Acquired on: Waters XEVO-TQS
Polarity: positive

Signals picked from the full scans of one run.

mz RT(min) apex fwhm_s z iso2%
86.676 2.16 4.2e6 57 - -
111.844 2.16 4.1e6 20 - -
112.292 2.16 4.1e6 33 - -
438.471 2.16 3.0e6 12 - -
438.535 2.16 2.3e6 18 - -
86.996 2.19 6.2e6 31 - -
87.252 2.19 5.7e6 33 - -
235.243 2.19 3.1e6 29 - -
84.050 2.19 3.0e6 18 - -
482.519 2.19 2.9e6 27 - -
101.021 2.19 2.6e6 33 - -
482.071 2.19 2.3e6 29 - -
482.391 2.19 2.2e6 24 - -
482.263 2.19 2.2e6 24 - -
148.859 2.23 7.6e6 8 - -
148.987 2.23 6.9e6 10 - -
148.730 2.23 6.5e6 12 - -
149.179 2.23 6.4e6 10 - -
148.794 2.23 6.2e6 10 - -
149.115 2.23 6.0e6 14 - -
149.051 2.23 5.9e6 10 - -
177.163 2.23 3.9e6 198 - -
87.444 2.23 3.7e6 14 - -
438.407 2.23 3.6e6 33 - -
68.616 2.23 2.2e6 16 - -
179.084 2.23 2.0e6 16 - -
329.369 2.23 1.9e6 14 - -
148.923 2.26 8.8e6 10 - -
149.243 2.26 5.4e6 10 - -
148.602 2.26 4.4e6 14 - -
149.307 2.26 4.4e6 10 - -
148.666 2.26 4.3e6 8 - -
150.331 2.26 3.8e6 18 - -
149.883 2.26 3.3e6 147 - -
128.814 2.26 2.8e6 37 - -
438.599 2.26 2.7e6 22 - -
482.455 2.26 1.9e6 12 - -
217.249 2.29 5.3e6 12 - -
481.943 2.29 3.2e6 16 - -
377.262 2.29 2.9e6 24 - -
438.022 2.29 2.6e6 24 - -
216.929 2.33 6.4e6 8 - -
216.993 2.33 6.0e6 10 - -
216.865 2.33 5.1e6 29 - -
217.313 2.33 5.0e6 18 - -
216.801 2.33 4.8e6 20 - -
129.967 2.33 4.6e6 16 - -
130.095 2.33 4.3e6 14 - -
217.057 2.33 4.3e6 31 - -
217.121 2.33 4.0e6 27 - -
216.737 2.33 3.9e6 33 - -
216.673 2.33 3.8e6 33 - -
181.710 2.33 3.6e6 84 - -
130.223 2.33 3.6e6 33 - -
108.834 2.33 3.5e6 8 - -
217.185 2.33 3.4e6 37 - -
217.377 2.33 3.2e6 20 - -
161.346 2.33 3.1e6 14 - -
217.441 2.33 3.1e6 8 - -
74.379 2.33 2.8e6 149 - -
221.732 2.33 2.7e6 47 - -
129.903 2.33 2.7e6 39 - -
147.322 2.33 2.6e6 16 - -
180.941 2.33 1.9e6 14 - -
453.324 2.36 8.2e7 6 - -
453.196 2.36 8.0e7 12 - -
453.452 2.36 7.9e7 12 - -
453.260 2.36 7.9e7 6 - -
453.068 2.36 7.8e7 12 - -
453.132 2.36 7.6e7 12 - -
453.388 2.36 7.4e7 12 - -
453.004 2.36 7.0e7 12 - -
453.580 2.36 6.9e7 12 - -
452.940 2.36 6.6e7 12 - -
453.516 2.36 6.4e7 12 - -
453.645 2.36 6.0e7 12 - -
452.876 2.36 5.7e7 12 - -
452.748 2.36 3.7e7 12 - -
454.157 2.36 2.6e7 12 - -
454.093 2.36 2.5e7 12 - -
130.287 2.36 4.1e6 18 - -
147.258 2.36 3.7e6 133 - -
227.559 2.36 3.6e6 47 - -
207.260 2.36 3.4e6 49 - -
353.315 2.36 3.4e6 49 - -
130.351 2.36 3.3e6 8 - -
353.507 2.36 2.4e6 37 - -
239.021 2.36 2.2e6 14 - -
352.995 2.40 3.8e6 47 - -
193.812 2.40 3.6e6 59 - -
130.159 2.40 3.6e6 22 - -
482.327 2.40 3.5e6 29 - -
129.839 2.40 3.0e6 16 - -
353.123 2.40 2.9e6 35 - -
353.443 2.40 2.8e6 35 - -
181.646 2.40 2.7e6 29 - -
482.199 2.40 2.6e6 20 - -
281.154 2.40 2.6e6 24 - -
226.022 2.43 1.4e7 10 - -
223.781 2.43 3.4e6 116 - -
